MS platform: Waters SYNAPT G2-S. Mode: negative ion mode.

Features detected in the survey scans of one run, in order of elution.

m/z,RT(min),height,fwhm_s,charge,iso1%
239.082,7.25,6.5e2,28,-,-
235.923,7.25,5.3e2,62,-,-
339.211,7.25,4.3e2,45,-,-
365.189,7.25,3.6e2,25,-,-
237.147,7.25,2.8e2,43,-,-
357.185,7.33,1.4e3,17,-,-
353.227,7.33,1.4e3,33,-,-
185.117,7.33,1.3e3,28,-,-
457.234,7.33,1.2e3,20,-,-
275.122,7.33,9.0e2,25,-,-
481.268,7.33,8.5e2,42,-,-
469.234,7.33,6.4e2,35,-,-
600.210,7.33,6.3e2,37,-,-
447.213,7.33,5.7e2,20,-,-
516.283,7.33,4.7e2,28,-,-
353.193,7.39,1.4e3,33,-,-
469.269,7.39,9.4e2,40,-,-
331.186,7.39,5.2e2,28,-,-
611.364,7.47,1.3e3,28,-,-
433.271,7.47,9.3e2,17,-,-
493.232,7.47,8.3e2,65,-,-
289.139,7.47,4.1e2,28,-,-
417.185,7.47,2.7e2,32,-,-
242.942,7.47,2.4e2,45,-,-
393.184,7.53,1.4e3,28,-,-
489.203,7.53,8.7e2,32,-,-
225.067,7.53,8.6e2,28,-,-
371.201,7.53,7.0e2,20,-,-
335.181,7.53,6.9e2,32,-,-
459.249,7.53,5.3e2,32,-,-
317.169,7.53,4.8e2,28,-,-
197.153,7.53,3.4e2,40,-,-
479.252,7.53,3.2e2,25,-,-
496.250,7.53,3.1e2,23,-,-
561.221,7.53,2.0e2,15,-,-
670.206,7.61,1.2e3,32,-,-
209.152,7.61,1.0e3,32,-,-
257.172,7.61,7.9e2,23,-,-
593.354,7.61,5.9e2,23,-,-
351.177,7.61,4.3e2,28,-,-
